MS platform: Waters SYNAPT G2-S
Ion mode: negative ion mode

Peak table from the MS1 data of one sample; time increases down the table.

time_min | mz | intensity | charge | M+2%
1.65 | 452.084 | 2.7e3 | 1 | -
1.65 | 232.083 | 2.6e3 | 1 | -
1.65 | 121.030 | 2.2e3 | - | -
1.65 | 572.116 | 1.9e3 | - | -
1.65 | 477.126 | 1.8e3 | - | -
1.65 | 243.045 | 1.7e3 | - | -
1.65 | 497.118 | 1.3e3 | - | -
1.65 | 453.126 | 8.3e2 | - | -
1.65 | 375.131 | 6.0e2 | - | -
1.65 | 191.093 | 5.4e2 | - | -
1.65 | 271.048 | 5.0e2 | - | -
1.68 | 347.097 | 3.6e3 | - | -
1.68 | 281.125 | 3.4e3 | - | -
1.68 | 213.040 | 3.4e3 | - | -
1.68 | 353.109 | 2.1e3 | - | -
1.68 | 582.255 | 1.9e3 | - | -
1.68 | 435.080 | 1.6e3 | - | -
1.68 | 418.130 | 1.3e3 | - | -
1.68 | 289.140 | 1.3e3 | - | -
1.68 | 200.056 | 1.3e3 | - | -
1.68 | 226.072 | 1.2e3 | - | -
1.68 | 356.063 | 9.2e2 | - | -
1.68 | 358.125 | 9.1e2 | - | -
1.68 | 382.116 | 8.8e2 | - | -
1.68 | 317.086 | 8.4e2 | - | -
1.68 | 285.110 | 7.5e2 | - | -
1.68 | 505.084 | 7.3e2 | - | -
1.68 | 242.068 | 7.0e2 | - | -
1.68 | 185.045 | 6.1e2 | - | -
1.68 | 156.067 | 6.0e2 | - | -
1.68 | 182.046 | 5.3e2 | - | -
1.68 | 274.040 | 5.2e2 | - | -
1.68 | 337.055 | 4.4e2 | - | -
1.68 | 173.986 | 4.2e2 | - | -
1.68 | 332.095 | 4.1e2 | - | -
1.70 | 299.077 | 4.8e3 | - | -
1.70 | 296.100 | 3.9e3 | - | -
1.70 | 301.092 | 3.2e3 | - | -
1.70 | 239.056 | 1.4e3 | - | -
1.70 | 287.125 | 9.9e2 | - | -
1.70 | 315.121 | 5.1e2 | - | -
1.70 | 201.040 | 4.7e2 | - | -
1.70 | 458.033 | 4.6e2 | - | -
1.72 | 248.971 | 4.7e3 | - | -
1.72 | 191.056 | 4.2e3 | - | -
1.72 | 288.018 | 3.5e3 | - | -
1.72 | 293.088 | 3.5e3 | - | -
1.72 | 415.089 | 2.8e3 | - | -
1.72 | 342.082 | 2.7e3 | - | -
1.72 | 243.992 | 2.4e3 | - | -
1.72 | 491.105 | 2.2e3 | - | -
1.72 | 243.135 | 2.2e3 | - | -
1.72 | 283.044 | 2.1e3 | - | -
1.72 | 115.040 | 2.0e3 | - | -
1.72 | 254.982 | 1.6e3 | - | -
1.72 | 169.014 | 1.5e3 | - | -
1.72 | 260.024 | 1.4e3 | - | -
1.72 | 340.103 | 1.2e3 | - | -
1.73 | 252.088 | 2.7e3 | - | -
1.73 | 341.091 | 2.7e3 | - | -
1.73 | 291.018 | 2.7e3 | - | -
1.73 | 339.076 | 2.7e3 | - | -
1.73 | 129.055 | 2.4e3 | - | -
1.73 | 202.072 | 2.4e3 | - | -
1.73 | 246.008 | 1.9e3 | - | -
1.73 | 227.067 | 1.7e3 | - | -
1.73 | 256.082 | 1.7e3 | - | -
1.73 | 228.088 | 1.5e3 | - | -
1.73 | 302.135 | 1.2e3 | - | -
1.73 | 267.099 | 9.2e2 | - | -
1.73 | 276.018 | 8.3e2 | - | -
1.73 | 333.080 | 7.5e2 | - | -
1.73 | 375.094 | 7.4e2 | - | -
1.73 | 164.035 | 6.4e2 | - | -
1.75 | 294.066 | 4.4e3 | - | -
1.75 | 402.044 | 4.4e3 | - | -
1.75 | 103.003 | 3.1e3 | - | -
1.75 | 625.103 | 2.9e3 | - | -
1.75 | 347.147 | 2.4e3 | - | -
1.75 | 352.114 | 2.4e3 | - | -
1.75 | 246.098 | 2.3e3 | - | -
1.75 | 173.009 | 2.0e3 | - | -
1.75 | 484.112 | 1.9e3 | - | -
1.75 | 157.014 | 1.9e3 | - | -
1.75 | 117.019 | 1.9e3 | - | -
1.75 | 533.153 | 1.2e3 | - | -
1.75 | 287.036 | 6.6e2 | - | -
1.75 | 166.051 | 5.0e2 | - | -
1.77 | 128.035 | 4.4e3 | - | -
1.77 | 425.077 | 4.3e3 | - | -
1.77 | 276.055 | 3.9e3 | - | -
1.77 | 305.044 | 3.8e3 | - | -
1.77 | 151.040 | 3.2e3 | - | -
1.77 | 320.081 | 2.9e3 | - | -
1.77 | 265.003 | 2.6e3 | - | -
1.77 | 331.103 | 2.2e3 | - | -
1.77 | 273.109 | 2.1e3 | - | -
1.77 | 241.047 | 2.0e3 | - | -
1.77 | 373.115 | 1.9e3 | - | -
1.77 | 218.013 | 1.8e3 | - | -
1.77 | 184.062 | 1.8e3 | - | -
1.77 | 258.008 | 1.8e3 | - | -
1.77 | 324.073 | 1.6e3 | - | -
1.77 | 377.108 | 1.6e3 | - | -
1.77 | 466.099 | 1.5e3 | - | -
1.77 | 261.055 | 1.4e3 | - | -
1.77 | 341.147 | 1.3e3 | - | -
1.77 | 262.039 | 1.2e3 | - | -
1.77 | 180.066 | 1.1e3 | - | -
1.77 | 292.050 | 1.1e3 | - | -
1.77 | 159.066 | 1.1e3 | - | -
1.77 | 445.100 | 7.6e2 | - | -
1.79 | 317.135 | 3.6e3 | - | -
1.79 | 164.071 | 3.2e3 | - | -
1.79 | 319.060 | 2.6e3 | - | -
1.79 | 232.028 | 2.5e3 | - | -
1.79 | 345.083 | 2.4e3 | - | -
1.79 | 198.077 | 1.7e3 | - | -
1.79 | 150.056 | 1.6e3 | - | -
1.79 | 504.137 | 1.4e3 | - | -
1.79 | 349.114 | 1.3e3 | - | -
1.79 | 195.030 | 1.3e3 | - | -
1.79 | 383.119 | 1.1e3 | - | -
1.79 | 283.131 | 1.1e3 | - | -
1.79 | 429.105 | 1.1e3 | - | -
1.79 | 435.025 | 1.1e3 | - | -
1.79 | 437.040 | 1.1e3 | - | -
1.79 | 348.087 | 9.5e2 | - | -
1.80 | 337.028 | 3.9e3 | - | -
1.80 | 179.036 | 3.6e3 | - | -
1.80 | 414.108 | 3.1e3 | - | -
1.80 | 403.125 | 2.8e3 | - | -
1.80 | 175.061 | 2.7e3 | - | -
1.80 | 343.104 | 2.7e3 | - | -
1.80 | 359.099 | 2.5e3 | - | -
1.80 | 373.035 | 2.4e3 | - | -
1.80 | 310.097 | 2.3e3 | - | -
1.80 | 266.071 | 2.3e3 | - | -
1.80 | 350.056 | 2.3e3 | - | -
1.80 | 143.034 | 1.9e3 | - | -
1.80 | 200.093 | 1.9e3 | - | -
1.80 | 330.084 | 1.9e3 | - | -
1.80 | 178.984 | 1.6e3 | - | -
1.80 | 314.135 | 1.3e3 | - | -
1.80 | 351.129 | 1.2e3 | - | -
1.80 | 443.120 | 1.1e3 | - | -
1.80 | 463.109 | 9.2e2 | - | -
1.80 | 211.027 | 8.1e2 | - | -
1.80 | 387.092 | 7.9e2 | - | -
1.80 | 169.050 | 7.8e2 | - | -
1.80 | 372.093 | 4.8e2 | - | -
1.82 | 159.032 | 2.9e3 | - | -
1.82 | 325.097 | 2.8e3 | - | -
1.82 | 165.055 | 2.6e3 | - | -
1.82 | 236.059 | 2.5e3 | - | -
1.82 | 509.061 | 2.4e3 | - | -
1.82 | 230.013 | 2.4e3 | - | -
1.82 | 333.029 | 2.2e3 | - | -
1.82 | 124.040 | 2.1e3 | - | -
1.82 | 196.061 | 2.1e3 | - | -
1.82 | 301.140 | 1.8e3 | - | -
1.82 | 246.044 | 1.6e3 | - | -
1.82 | 193.050 | 1.5e3 | - | -
1.82 | 227.056 | 1.2e3 | - | -
1.82 | 371.058 | 1.2e3 | - | -
1.82 | 127.039 | 9.2e2 | - | -
1.82 | 230.104 | 8.8e2 | - | -
1.82 | 318.030 | 7.9e2 | - | -
1.82 | 391.126 | 7.2e2 | - | -
1.82 | 111.045 | 5.7e2 | - | -
1.84 | 109.029 | 4.7e3 | - | -
1.84 | 389.073 | 4.6e3 | - | -
1.84 | 337.108 | 4.2e3 | - | -
1.84 | 131.035 | 3.6e3 | - | -
1.84 | 352.105 | 3.4e3 | - | -
1.84 | 274.093 | 3.4e3 | - | -
1.84 | 447.115 | 2.8e3 | - | -
1.84 | 313.057 | 2.7e3 | - | -
1.84 | 277.120 | 2.5e3 | - | -
1.84 | 275.113 | 2.5e3 | - | -
1.84 | 270.110 | 2.5e3 | - | -
1.84 | 322.097 | 2.3e3 | - | -
1.84 | 193.035 | 2.0e3 | - | -
1.84 | 371.099 | 1.8e3 | - | -
1.84 | 226.072 | 1.7e3 | - | -
1.84 | 241.035 | 1.4e3 | - | -
1.84 | 461.131 | 1.4e3 | - | -
1.84 | 361.112 | 1.1e3 | - | -
1.84 | 352.068 | 8.8e2 | - | -
1.84 | 423.059 | 6.1e2 | - | -
1.87 | 262.987 | 4.7e3 | - | -
1.87 | 153.055 | 4.5e3 | - | -
1.87 | 197.045 | 3.5e3 | - | -
1.87 | 479.085 | 3.3e3 | - | -
1.87 | 335.044 | 2.8e3 | - | -
1.87 | 366.083 | 2.6e3 | - | -
1.87 | 264.091 | 2.4e3 | - | -
1.87 | 212.002 | 2.1e3 | - | -
1.87 | 288.109 | 2.1e3 | - | -
1.87 | 209.048 | 1.7e3 | - | -
1.87 | 305.088 | 1.7e3 | - | -
1.87 | 231.088 | 1.5e3 | - | -
1.87 | 419.030 | 1.4e3 | - | -
1.87 | 362.092 | 1.4e3 | - | -
1.87 | 272.023 | 1.3e3 | - | -
1.87 | 329.134 | 1.3e3 | - | -
1.87 | 289.039 | 1.0e3 | - | -
1.87 | 124.016 | 8.2e2 | - | -
1.87 | 389.108 | 7.6e2 | - | -
1.88 | 332.045 | 4.8e3 | - | -
1.88 | 291.019 | 2.9e3 | - | -
1.88 | 108.021 | 2.8e3 | - | -
1.88 | 366.123 | 1.5e3 | - | -
1.88 | 437.078 | 9.2e2 | - | -
1.88 | 311.043 | 4.5e2 | - | -
1.90 | 278.071 | 3.6e3 | - | -
1.90 | 514.994 | 3.5e3 | - | -
1.90 | 303.018 | 2.0e3 | - | -
1.90 | 260.060 | 1.4e3 | - | -
1.90 | 292.086 | 1.4e3 | - | -
1.90 | 256.029 | 1.3e3 | - | -
1.90 | 248.971 | 7.4e2 | - | -
1.92 | 216.087 | 1.8e3 | - | -
1.92 | 149.025 | 1.5e3 | - | -
1.92 | 214.965 | 1.5e3 | - | -
1.92 | 321.065 | 9.6e2 | - | -
1.92 | 501.036 | 5.1e2 | - | -
1.93 | 275.023 | 4.0e3 | - | -
1.93 | 415.088 | 3.4e3 | - | -
1.93 | 287.023 | 2.6e3 | - | -
1.93 | 639.123 | 2.1e3 | - | -
1.93 | 227.104 | 1.8e3 | - | -
1.93 | 202.108 | 1.5e3 | - | -
1.93 | 294.101 | 1.2e3 | - | -
1.93 | 433.137 | 7.4e2 | - | -
1.93 | 534.140 | 7.3e2 | - | -
1.95 | 206.046 | 4.1e3 | - | -
1.95 | 203.997 | 4.1e3 | - | -
1.95 | 310.073 | 3.0e3 | - | -
1.95 | 262.986 | 2.8e3 | - | -
1.95 | 280.086 | 2.5e3 | - | -
1.95 | 421.045 | 2.5e3 | - | -
1.95 | 234.079 | 2.3e3 | - | -
1.95 | 410.148 | 1.7e3 | - | -
1.95 | 423.025 | 1.5e3 | - | -
1.95 | 294.079 | 1.4e3 | - | -
1.95 | 380.097 | 1.3e3 | - | -
1.95 | 187.061 | 1.3e3 | - | -
1.95 | 715.233 | 1.1e3 | - | -
1.95 | 363.129 | 8.9e2 | - | -
1.95 | 225.077 | 8.7e2 | - | -
1.95 | 290.069 | 8.4e2 | - | -
1.95 | 564.150 | 7.3e2 | - | -
1.95 | 316.051 | 4.3e2 | - | -
1.95 | 334.097 | 4.1e2 | - | -
1.97 | 264.091 | 3.0e3 | - | -
1.97 | 249.007 | 3.0e3 | - | -
1.97 | 309.011 | 2.0e3 | - | -
1.99 | 400.963 | 4.5e3 | - | -
1.99 | 284.027 | 4.4e3 | - | -
1.99 | 593.153 | 4.4e3 | - | -
1.99 | 395.029 | 3.4e3 | - | -
1.99 | 399.094 | 3.3e3 | - | -
1.99 | 442.973 | 2.4e3 | - | -
1.99 | 135.045 | 2.1e3 | - | -
1.99 | 188.092 | 1.8e3 | - | -
1.99 | 333.119 | 1.3e3 | - | -
1.99 | 429.050 | 9.4e2 | - | -
1.99 | 315.018 | 6.6e2 | - | -
1.99 | 419.155 | 5.3e2 | - | -
2.00 | 175.097 | 4.5e3 | - | -
2.00 | 475.110 | 4.1e3 | - | -
2.00 | 509.041 | 3.8e3 | - | -
2.00 | 335.135 | 3.5e3 | - | -
2.00 | 244.976 | 2.7e3 | - | -
2.00 | 149.025 | 2.1e3 | - | -
2.00 | 419.192 | 1.5e3 | - | -
2.00 | 429.104 | 1.2e3 | - | -
2.00 | 392.139 | 7.4e2 | - | -
2.00 | 189.383 | 6.2e2 | - | -
2.00 | 291.054 | 5.1e2 | - | -
2.02 | 200.986 | 4.2e3 | - | -
2.02 | 447.095 | 2.9e3 | 1 | -
2.02 | 305.033 | 2.7e3 | - | -
2.02 | 121.029 | 2.0e3 | - | -
2.02 | 343.103 | 1.9e3 | - | -
2.02 | 484.984 | 1.4e3 | - | -
2.02 | 162.022 | 1.3e3 | - | -
2.02 | 337.150 | 1.3e3 | - | -
2.02 | 233.995 | 1.2e3 | - | -
2.02 | 252.979 | 1.0e3 | - | -
2.02 | 165.020 | 9.8e2 | - | -
2.02 | 348.113 | 8.7e2 | - | -
2.02 | 161.024 | 8.3e2 | - | -
2.02 | 177.057 | 5.0e2 | - | -
2.05 | 191.019 | 4.6e3 | - | -
2.05 | 415.161 | 3.5e3 | 1 | -
2.05 | 463.089 | 3.5e3 | - | -
2.05 | 417.177 | 2.9e3 | - | -
2.05 | 217.107 | 2.7e3 | - | -
2.05 | 252.088 | 2.6e3 | - | -
2.05 | 209.030 | 1.9e3 | - | -
2.05 | 431.157 | 1.9e3 | - | -
2.05 | 445.078 | 1.7e3 | - | -
2.05 | 377.145 | 1.4e3 | - | -
2.05 | 219.123 | 1.4e3 | - | -
2.05 | 607.130 | 1.3e3 | - | -
2.05 | 147.030 | 9.8e2 | - | -
2.05 | 213.076 | 8.3e2 | - | -
2.05 | 361.150 | 7.8e2 | - | -
2.05 | 352.106 | 5.2e2 | - | -
2.07 | 329.088 | 3.8e3 | - | -
2.07 | 307.086 | 3.7e3 | - | -
2.07 | 190.054 | 3.6e3 | - | -
2.07 | 148.041 | 2.7e3 | - | -
2.07 | 269.046 | 2.4e3 | - | -
2.07 | 228.088 | 2.0e3 | - | -
2.07 | 623.127 | 2.0e3 | - | -
2.07 | 103.003 | 1.3e3 | - | -
2.07 | 128.035 | 1.1e3 | - | -
2.07 | 420.190 | 8.9e2 | - | -
2.07 | 318.064 | 8.5e2 | - | -
2.07 | 157.014 | 7.8e2 | - | -
2.07 | 207.066 | 6.4e2 | - | -
2.07 | 129.019 | 5.7e2 | - | -
2.08 | 149.061 | 3.5e3 | - | -
2.08 | 133.029 | 3.4e3 | - | -
2.08 | 256.976 | 2.2e3 | - | -
2.08 | 123.008 | 2.0e3 | - | -
2.08 | 253.071 | 1.8e3 | - | -
2.08 | 290.035 | 1.7e3 | - | -
2.08 | 216.088 | 1.5e3 | - | -
2.08 | 637.105 | 7.0e2 | - | -
2.08 | 172.098 | 6.6e2 | - | -
2.08 | 250.075 | 5.0e2 | - | -
2.10 | 195.066 | 3.0e3 | - | -
2.10 | 609.147 | 2.8e3 | - | -
2.10 | 387.131 | 2.7e3 | 1 | -
2.10 | 289.003 | 1.7e3 | - | -
2.10 | 326.074 | 1.6e3 | - | -
2.10 | 338.093 | 1.6e3 | - | -
2.10 | 511.058 | 1.4e3 | - | -
2.10 | 332.081 | 1.3e3 | - | -
2.10 | 136.049 | 8.9e2 | - | -
2.10 | 211.060 | 6.2e2 | - | -
2.10 | 289.165 | 4.7e2 | - | -
2.10 | 131.036 | 4.6e2 | - | -
2.12 | 364.017 | 3.2e3 | - | -
2.12 | 383.098 | 3.0e3 | - | -
2.12 | 291.019 | 2.4e3 | - | -
2.12 | 327.073 | 2.2e3 | - | -
2.12 | 363.167 | 1.9e3 | - | -
2.12 | 191.035 | 1.8e3 | - | -
2.12 | 258.135 | 1.6e3 | - | -
2.12 | 429.141 | 1.6e3 | - | -
2.12 | 188.038 | 1.5e3 | - | -
2.12 | 317.034 | 1.3e3 | - | -
2.12 | 565.157 | 1.1e3 | - | -
2.13 | 223.063 | 2.4e3 | - | -
2.13 | 214.108 | 2.2e3 | - | -
2.13 | 348.132 | 1.8e3 | - | -
2.13 | 335.136 | 1.0e3 | - | -
2.13 | 601.087 | 5.4e2 | - | -
2.15 | 245.490 | 3.6e3 | - | -
2.15 | 594.151 | 2.7e3 | 1 | -
2.15 | 315.018 | 2.5e3 | - | -
2.15 | 626.085 | 1.9e3 | - | -
2.15 | 467.124 | 1.2e3 | - | -
2.15 | 311.074 | 8.0e2 | - | -
2.15 | 335.117 | 7.6e2 | - | -
2.15 | 334.097 | 6.9e2 | - | -
2.15 | 106.042 | 6.2e2 | - | -
2.17 | 245.464 | 4.7e3 | - | -
2.17 | 491.034 | 3.4e3 | - | -
2.17 | 220.062 | 2.6e3 | - | -
2.17 | 245.293 | 2.6e3 | - | -
2.17 | 405.214 | 2.2e3 | - | -
2.17 | 245.437 | 2.0e3 | - | -
2.17 | 324.970 | 2.0e3 | - | -
2.17 | 274.987 | 1.3e3 | - | -
2.17 | 247.995 | 1.2e3 | - | -
2.17 | 753.169 | 1.2e3 | - | -
2.17 | 123.044 | 1.2e3 | - | -
2.17 | 693.113 | 8.9e2 | - | -
2.17 | 810.162 | 8.2e2 | - | -
2.17 | 867.133 | 6.4e2 | - | -
2.17 | 328.966 | 5.9e2 | - | -
2.17 | 259.119 | 5.6e2 | - | -
2.17 | 147.045 | 5.0e2 | - | -
2.17 | 179.882 | 4.7e2 | - | -
2.19 | 375.131 | 4.1e3 | - | -
2.19 | 181.051 | 3.2e3 | - | -
2.19 | 457.183 | 3.0e3 | - | -
2.19 | 255.089 | 2.5e3 | - | -
2.19 | 137.061 | 2.4e3 | - | -
2.19 | 245.511 | 2.0e3 | - | -
2.19 | 249.013 | 1.4e3 | - | -
2.19 | 178.087 | 1.2e3 | - | -
2.19 | 254.981 | 8.6e2 | - | -
2.19 | 262.987 | 4.5e2 | - | -
